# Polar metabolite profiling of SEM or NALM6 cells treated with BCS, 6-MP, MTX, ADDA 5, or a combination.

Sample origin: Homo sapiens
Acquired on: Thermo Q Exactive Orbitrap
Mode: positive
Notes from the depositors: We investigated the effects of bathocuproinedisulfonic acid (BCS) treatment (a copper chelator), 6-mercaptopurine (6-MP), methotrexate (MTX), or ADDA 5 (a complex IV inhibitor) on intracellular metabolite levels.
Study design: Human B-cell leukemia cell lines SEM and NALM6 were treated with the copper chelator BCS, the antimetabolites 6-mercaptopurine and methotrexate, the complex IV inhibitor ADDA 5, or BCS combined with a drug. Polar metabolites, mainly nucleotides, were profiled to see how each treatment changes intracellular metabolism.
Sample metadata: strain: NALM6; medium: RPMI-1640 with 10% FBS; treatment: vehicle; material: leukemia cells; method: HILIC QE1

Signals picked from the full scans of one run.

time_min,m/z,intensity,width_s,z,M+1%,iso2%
0.09,139.074,7.3e5,6,-,-,-
0.16,75.055,7.2e5,6,-,-,-
0.16,97.076,1.0e5,12,-,-,-
0.19,85.076,4.6e5,6,-,-,-
0.19,100.112,2.5e5,40,-,-,-
0.19,98.047,8.0e4,21,-,-,-
0.21,76.039,3.8e5,21,-,-,-
0.24,396.998,7.5e4,25,-,-,-
0.26,551.170,5.1e4,10,-,-,-
0.26,186.149,4.6e4,10,-,-,-
0.29,111.091,5.8e5,33,-,-,-
0.29,737.545,5.4e5,31,-,-,-
0.29,709.514,3.7e5,30,-,-,-
0.29,449.366,7.1e4,36,-,-,-
0.29,110.060,6.4e4,19,-,-,-
0.29,522.199,5.8e4,16,-,-,-
0.29,127.086,4.8e4,12,-,-,-
0.29,198.185,4.2e4,6,-,-,-
0.29,164.034,3.8e4,12,-,-,-
0.31,451.258,7.7e4,34,-,-,-
0.31,519.259,7.0e4,30,-,-,-
0.31,476.394,4.5e4,15,-,-,-
0.31,169.097,4.4e4,9,-,-,-
0.31,191.164,4.4e4,18,-,-,-
0.34,124.124,4.3e5,7,-,-,-
0.34,126.093,3.6e5,12,-,-,-
0.34,124.077,3.5e5,13,-,-,-
0.34,125.093,3.5e5,4,-,-,-
0.34,124.074,2.2e5,9,-,-,-
0.34,144.138,4.7e4,10,-,-,-
0.34,227.175,4.6e4,28,-,-,-
0.36,101.071,4.8e5,37,-,-,-
0.36,98.047,1.5e5,15,-,-,-
0.36,268.115,7.7e4,15,-,-,-
0.36,142.122,6.8e4,12,-,-,-
0.36,193.043,5.8e4,12,-,-,-
0.36,399.394,5.2e4,22,-,-,-
0.36,786.599,5.0e4,13,-,-,-
0.36,464.373,4.0e4,16,-,-,-
0.36,81.837,3.2e4,13,-,-,-
0.39,312.125,6.1e4,13,-,-,-
0.39,149.094,4.7e4,12,-,-,-
0.39,137.044,4.3e4,10,-,-,-
0.39,197.122,3.6e4,12,-,-,-
0.41,196.016,7.2e4,49,-,-,-
0.44,385.203,1.2e5,22,-,-,-
0.46,154.990,1.7e5,21,-,-,-
0.46,121.028,7.5e4,7,-,-,-
0.46,327.007,5.3e4,28,-,-,-
0.46,280.162,4.7e4,16,-,-,-
0.46,185.055,4.4e4,12,-,-,-
0.46,137.065,4.4e4,13,-,-,-
0.49,111.066,6.4e5,34,-,-,-
0.49,126.093,4.5e5,25,-,-,-
0.49,120.044,1.9e5,178,-,-,-
0.49,180.044,1.7e5,76,-,-,-
0.49,74.099,1.0e5,24,-,-,-
0.49,151.050,8.5e4,34,-,-,-
0.49,219.135,8.2e4,21,-,-,-
0.49,399.346,6.0e4,28,-,-,-
0.49,227.183,5.9e4,24,-,-,-
0.49,146.980,4.7e4,10,-,-,-
0.49,140.107,4.2e4,18,-,-,-
0.49,459.415,3.7e4,10,-,-,-
0.51,76.039,4.1e5,7,-,-,-
0.51,129.065,7.8e4,16,-,-,-
0.51,103.050,6.3e4,61,-,-,-
0.51,234.917,5.5e4,19,-,-,-
0.51,143.081,4.8e4,12,-,-,-
0.56,151.096,7.5e4,25,-,-,-
0.56,75.093,6.8e4,18,-,-,-
0.56,396.162,6.6e4,19,-,-,-
0.56,111.079,6.2e4,10,-,-,-
0.56,436.341,5.2e4,13,-,-,-
0.56,237.169,4.5e4,7,-,-,-
0.59,210.196,8.7e4,21,-,-,-
0.59,181.060,6.6e4,42,-,-,-
0.59,206.066,5.7e4,16,-,-,-
0.61,124.050,5.7e5,27,-,-,-
0.61,124.077,4.0e5,7,-,-,-
0.61,254.120,1.9e5,50,-,-,-
0.61,286.248,1.0e5,16,-,-,-
0.61,358.183,7.2e4,16,-,-,-
0.61,208.169,6.2e4,16,-,-,-
0.61,329.112,6.0e4,18,-,-,-
0.61,256.263,6.0e4,19,-,-,-
0.61,164.034,5.5e4,13,-,-,-
0.61,137.042,5.3e4,12,-,-,-
0.61,169.072,5.2e4,27,-,-,-
0.61,144.138,5.1e4,12,-,-,-
0.61,204.065,4.6e4,7,-,-,-
0.61,188.128,4.5e4,15,-,-,-
0.64,75.055,8.0e5,36,-,-,-
0.64,118.122,4.6e4,18,-,-,-
0.64,484.253,4.4e4,24,-,-,-
0.64,192.076,4.4e4,12,-,-,-
0.66,124.099,2.8e5,7,-,-,-
0.66,150.102,8.8e4,24,-,-,-
0.66,142.123,6.6e4,21,-,-,-
0.66,169.060,6.1e4,16,-,-,-
0.66,144.076,5.7e4,21,-,-,-
0.66,260.185,5.5e4,16,-,-,-
0.66,282.115,5.3e4,19,-,-,-
0.66,168.076,5.2e4,13,-,-,-
0.69,119.081,1.7e5,21,-,-,-
0.69,213.087,7.4e4,65,-,-,-
0.69,219.174,4.6e4,31,-,-,-
0.71,760.584,2.1e5,13,-,-,-
0.71,98.047,1.3e5,13,-,-,-
0.71,786.598,6.4e4,7,-,-,-
0.71,128.107,6.4e4,31,-,-,-
0.71,73.040,5.8e4,7,-,-,-
0.71,193.043,4.6e4,10,-,-,-
0.74,125.093,2.6e5,15,-,-,-
0.74,115.050,1.9e5,21,-,-,-
0.74,96.055,8.6e4,31,-,-,-
0.74,236.110,8.6e4,73,-,-,-
0.74,142.061,8.3e4,31,-,-,-
0.74,142.086,8.2e4,42,-,-,-
0.74,80.049,7.7e4,27,-,-,-
0.74,314.196,6.3e4,25,-,-,-
0.74,133.060,5.6e4,27,-,-,-
0.74,172.169,4.3e4,15,-,-,-
0.76,124.112,1.1e5,36,-,-,-
0.76,98.067,9.0e4,13,-,-,-
0.76,146.056,8.7e4,40,-,-,-
0.76,152.082,8.6e4,44,-,-,-
0.76,270.242,5.4e4,22,-,-,-
0.76,168.065,5.4e4,27,-,-,-
0.76,110.060,5.1e4,10,-,-,-
0.76,113.034,4.4e4,24,-,-,-
0.79,180.065,5.8e4,25,-,-,-
0.79,170.081,5.6e4,9,-,-,-
0.79,164.034,5.5e4,12,-,-,-
0.84,98.047,1.8e5,17,-,-,-
0.84,82.048,8.7e4,38,-,-,-
0.84,110.071,6.9e4,24,-,-,-
0.84,183.087,6.8e4,47,-,-,-
0.84,197.122,5.6e4,15,-,-,-
0.86,445.382,8.0e4,10,-,-,-
0.86,139.098,6.8e4,15,-,-,-
0.86,197.092,5.4e4,18,-,-,-
0.86,211.071,4.8e4,31,-,-,-
0.86,180.029,4.3e4,15,-,-,-
0.89,73.076,1.5e5,18,-,-,-
0.89,96.068,7.7e4,21,-,-,-
0.89,198.017,6.5e4,9,-,-,-
0.89,503.230,5.8e4,15,-,-,-
0.89,343.147,5.8e4,19,-,-,-
0.89,238.167,3.5e4,12,-,-,-
0.91,502.243,8.8e4,40,-,-,-
0.91,72.044,5.7e4,44,-,-,-
0.91,280.162,5.4e4,15,-,-,-
0.91,250.891,4.3e4,15,-,-,-
0.94,76.039,3.4e5,11,-,-,-
0.94,760.584,2.6e5,7,-,-,-
0.94,135.055,8.9e4,23,-,-,-
0.94,192.138,5.7e4,36,-,-,-
0.94,172.071,5.3e4,19,-,-,-
0.94,397.165,4.6e4,9,-,-,-
0.96,101.034,5.7e4,23,-,-,-
0.99,112.050,7.0e5,61,-,-,-
0.99,156.096,5.0e4,14,-,-,-
0.99,536.164,4.6e4,12,-,-,-
0.99,164.082,4.5e4,20,-,-,-
1.01,151.050,1.1e5,44,-,-,-
1.01,141.089,9.0e4,36,-,-,-
1.01,152.070,8.0e4,31,-,-,-
1.01,168.065,7.7e4,17,-,-,-
1.01,126.055,7.2e4,70,-,-,-
1.01,121.028,7.0e4,27,-,-,-
1.01,148.087,6.7e4,9,-,-,-
1.01,242.175,6.2e4,15,-,-,-
1.01,169.097,5.9e4,32,-,-,-
1.01,279.101,5.8e4,30,-,-,-
1.04,367.005,7.3e4,14,-,-,-
1.06,449.366,8.2e4,13,-,-,-
1.06,245.194,6.7e4,19,-,-,-
1.09,113.107,4.6e5,38,-,-,-
1.09,98.047,9.8e4,16,-,-,-
1.09,123.447,8.5e4,13,-,-,-
1.09,468.240,6.9e4,16,-,-,-
1.09,176.139,6.4e4,24,-,-,-
1.09,145.097,5.8e4,26,-,-,-
1.09,136.076,5.7e4,15,-,-,-
1.09,225.196,5.6e4,13,-,-,-
1.12,125.093,2.7e5,16,-,-,-
1.12,109.063,9.3e4,23,-,-,-
1.12,130.061,6.1e4,26,-,-,-
1.15,124.080,6.8e5,10,-,-,-
1.15,385.203,1.1e5,44,-,-,-
1.15,226.159,1.1e5,64,-,-,-
1.15,187.180,8.1e4,54,-,-,-
1.15,357.171,7.8e4,16,-,-,-
1.15,88.021,7.3e4,44,-,-,-
1.15,168.011,7.3e4,13,-,-,-
1.15,399.346,7.2e4,37,-,-,-
1.15,451.258,7.2e4,22,-,-,-
1.15,163.111,7.2e4,23,-,-,-
1.15,425.409,6.5e4,34,-,-,-
1.15,146.980,6.1e4,29,-,-,-
1.15,149.094,6.1e4,15,-,-,-
1.15,143.081,5.9e4,10,-,-,-
1.15,399.250,5.1e4,24,-,-,-
1.15,446.180,4.9e4,15,-,-,-
1.15,526.283,4.8e4,11,-,-,-
1.17,124.050,4.9e5,7,-,-,-
1.17,124.125,4.1e5,29,-,-,-
1.17,161.071,9.2e4,92,-,-,-
1.17,156.029,8.6e4,47,-,-,-
1.17,160.097,8.1e4,53,-,-,-
1.17,84.064,7.7e4,104,-,-,-
1.17,166.013,7.4e4,15,-,-,-
1.17,168.029,6.7e4,38,-,-,-
1.17,525.280,6.6e4,15,-,-,-
1.17,255.111,5.9e4,20,-,-,-
1.17,425.287,5.9e4,27,-,-,-
1.17,128.082,5.6e4,18,-,-,-
1.17,137.065,5.5e4,18,-,-,-
1.17,476.394,4.8e4,25,-,-,-
1.20,117.138,8.4e4,53,-,-,-
1.20,237.169,6.2e4,56,-,-,-
1.20,308.167,6.1e4,13,-,-,-
1.20,130.086,6.0e4,15,-,-,-
1.20,163.075,5.9e4,10,-,-,-
1.20,278.247,5.8e4,41,-,-,-
1.20,762.595,4.6e4,16,-,-,-
1.23,128.953,4.9e5,44,-,-,-
1.23,396.199,3.7e5,58,-,-,-
1.23,448.363,2.5e5,26,-,-,-
1.23,450.255,1.9e5,24,-,-,-
1.23,738.548,1.5e5,30,-,-,-
1.23,120.065,1.1e5,30,-,-,-
1.23,250.177,1.1e5,39,-,-,-
1.23,286.248,1.1e5,56,-,-,-
1.23,595.243,1.0e5,34,-,-,-
1.23,512.284,9.3e4,53,-,-,-
1.23,665.460,7.1e4,13,-,-,-
1.23,459.415,6.9e4,28,-,-,-
1.23,343.147,6.4e4,11,-,-,-
1.23,462.209,6.2e4,10,-,-,-
1.23,188.128,6.1e4,23,-,-,-
1.25,282.132,2.0e5,67,-,-,-
1.25,412.389,1.4e5,16,-,-,-
1.25,156.138,1.2e5,61,-,-,-
1.25,464.373,8.3e4,13,-,-,-
1.25,471.269,5.8e4,8,-,-,-
1.28,214.090,7.3e4,21,-,-,-
1.31,164.143,1.0e5,58,-,-,-
1.31,144.138,5.9e4,13,-,-,-
1.34,124.732,1.5e5,27,-,-,-
1.34,95.060,1.3e5,49,-,-,-
1.34,142.122,8.9e4,10,-,-,-
1.34,124.107,8.2e4,13,-,-,-
1.34,129.065,6.6e4,38,-,-,-
1.34,152.082,5.7e4,10,-,-,-
1.34,280.162,4.5e4,10,-,-,-
1.36,281.140,7.6e5,40,-,-,-
1.36,72.068,7.2e5,7,-,-,-
1.36,533.292,4.3e5,8,-,-,-
1.36,104.107,2.4e5,8,-,-,-
1.36,239.148,2.1e5,15,-,-,-
1.36,159.157,2.0e5,35,-,-,-
1.36,428.384,1.6e5,23,-,-,-
1.36,165.073,1.4e5,11,-,-,-
1.36,305.141,1.3e5,44,-,-,-
1.36,439.224,1.3e5,28,-,-,-
1.36,314.196,1.2e5,16,-,-,-
1.36,427.166,1.2e5,24,-,-,-
1.36,309.227,1.1e5,47,-,-,-
1.36,183.087,1.1e5,15,-,-,-
1.36,154.080,1.1e5,68,-,-,-
1.36,160.901,9.2e4,33,-,-,-
1.36,144.076,7.8e4,35,-,-,-
1.36,165.029,7.7e4,80,-,-,-
1.36,458.274,7.5e4,13,-,-,-
1.36,123.091,7.1e4,81,-,-,-
1.36,142.061,7.0e4,16,-,-,-
1.36,150.018,6.9e4,29,-,-,-
1.36,163.111,5.8e4,21,-,-,-
1.36,117.070,5.4e4,7,-,-,-
1.36,156.990,5.3e4,11,-,-,-
1.39,396.162,1.0e5,23,-,-,-
1.39,163.133,5.9e4,37,-,-,-
1.42,182.190,8.7e4,56,-,-,-
1.42,161.107,5.1e4,18,-,-,-
1.44,168.011,7.7e4,21,-,-,-
1.44,180.065,7.2e4,21,-,-,-
1.47,76.039,3.4e5,7,-,-,-
1.47,91.050,1.8e5,21,-,-,-
1.47,234.917,1.1e5,42,-,-,-
1.47,762.593,6.8e4,8,-,-,-
1.47,289.247,5.0e4,7,-,-,-
1.47,168.029,4.0e4,10,-,-,-
1.53,251.185,2.4e5,28,-,-,-
1.53,428.384,2.3e5,11,-,-,-
1.53,664.456,2.1e5,46,-,-,-
1.53,273.253,1.7e5,31,-,-,-
1.53,152.047,1.4e5,8,-,-,-
1.53,372.237,1.1e5,20,-,-,-
1.53,368.424,9.4e4,16,-,-,-
1.53,213.098,9.3e4,50,-,-,-
1.53,451.258,9.0e4,16,-,-,-
1.53,353.324,8.9e4,11,-,-,-
1.53,158.165,7.8e4,44,-,-,-
1.53,432.387,7.6e4,31,-,-,-
1.53,746.603,7.4e4,16,-,-,-
1.53,314.196,7.3e4,7,-,-,-
1.53,152.070,6.5e4,16,-,-,-
1.53,216.196,5.2e4,39,-,-,-
1.55,198.149,1.4e5,59,-,-,-
1.55,101.034,8.3e4,39,-,-,-
1.55,214.143,4.8e4,10,-,-,-
1.58,98.047,2.9e5,10,-,-,-
1.58,259.088,1.7e5,49,-,-,-
1.58,368.167,1.5e5,23,-,-,-
1.58,210.196,1.2e5,47,-,-,-
1.58,109.063,1.2e5,8,-,-,-
1.58,329.112,1.0e5,24,-,-,-
1.58,142.061,9.9e4,20,-,-,-
1.58,186.149,9.6e4,33,-,-,-
1.58,150.102,9.3e4,44,-,-,-
1.58,151.021,8.7e4,55,-,-,-
1.58,248.091,8.2e4,28,-,-,-
1.58,112.095,7.5e4,16,-,-,-
1.58,205.086,7.2e4,68,-,-,-
1.58,113.034,6.6e4,13,-,-,-
1.58,109.076,4.2e4,13,-,-,-
1.61,312.114,8.0e5,31,-,-,-
1.61,518.256,6.1e5,21,-,-,-
1.61,435.219,4.3e5,21,1,28,-
1.61,438.220,4.1e5,49,-,-,-
1.61,461.358,4.0e5,10,1,18,-
1.61,378.169,3.5e5,11,-,-,-
1.61,356.167,3.5e5,36,1,19,-
1.61,157.133,2.6e5,28,-,-,-
1.61,338.157,2.3e5,66,-,-,-
1.61,548.228,2.1e5,39,-,-,-
1.61,354.227,2.0e5,21,-,-,-
1.61,299.073,1.9e5,8,-,-,-
1.61,278.120,1.7e5,54,-,-,-
1.61,397.202,1.7e5,23,-,-,-
1.61,298.127,1.6e5,16,-,-,-
1.61,194.117,1.5e5,20,-,-,-
1.61,136.112,1.4e5,65,-,-,-
1.61,159.149,1.4e5,16,-,-,-
1.61,271.106,1.0e5,16,-,-,-
1.61,142.086,1.0e5,46,-,-,-
1.61,270.115,9.8e4,50,-,-,-
1.61,182.165,9.4e4,49,-,-,-
1.61,176.139,9.3e4,10,-,-,-
1.61,88.112,9.0e4,31,-,-,-
1.61,734.567,8.7e4,36,-,-,-
1.61,245.194,8.4e4,24,-,-,-
1.61,420.116,8.1e4,15,-,-,-
1.61,245.072,7.9e4,18,-,-,-
1.61,329.005,7.4e4,24,-,-,-
1.61,358.183,7.4e4,15,-,-,-
1.61,254.084,7.4e4,16,-,-,-
1.61,295.119,4.5e4,13,-,-,-
1.63,215.139,4.7e4,16,-,-,-
1.66,193.143,8.0e4,20,-,-,-
1.69,99.068,3.7e5,7,-,-,-
1.69,126.066,3.6e5,10,-,-,-
1.69,115.050,3.2e5,10,-,-,-
1.69,100.112,2.9e5,39,-,-,-
1.69,100.082,2.7e5,8,-,-,-
1.69,121.064,2.3e5,13,-,-,-
1.69,107.060,2.3e5,8,-,-,-
1.69,283.078,2.3e5,71,-,-,-
1.69,84.055,2.1e5,11,-,-,-
1.69,101.066,2.0e5,11,-,-,-
1.69,165.077,1.9e5,13,-,-,-
1.69,147.091,1.8e5,28,-,-,-
1.69,96.055,1.7e5,8,-,-,-
1.69,71.060,1.7e5,10,-,-,-
1.69,149.094,1.6e5,18,-,-,-
1.69,154.097,1.6e5,10,-,-,-
1.69,136.050,1.6e5,8,-,-,-
1.69,142.097,1.3e5,44,-,-,-
1.69,234.077,1.3e5,55,-,-,-
1.69,209.153,1.1e5,56,-,-,-
1.69,167.045,1.0e5,11,-,-,-
1.69,338.341,9.0e4,29,-,-,-
1.69,156.102,8.6e4,96,-,-,-
1.69,313.143,8.5e4,63,-,-,-
1.69,170.096,8.1e4,28,-,-,-
1.69,139.098,8.0e4,21,-,-,-
1.69,90.055,7.9e4,31,-,-,-
1.69,145.133,7.8e4,11,-,-,-
1.69,270.242,7.6e4,42,-,-,-
1.69,179.045,7.4e4,18,-,-,-
1.69,213.087,7.4e4,8,-,-,-
1.69,195.076,7.3e4,26,-,-,-
1.69,200.128,6.3e4,11,-,-,-
1.72,149.082,5.5e5,10,-,-,-
1.72,156.076,4.8e5,7,-,-,-
1.72,166.108,3.9e5,16,-,-,-
1.72,202.108,3.3e5,8,-,-,-
1.72,181.108,3.2e5,13,-,-,-
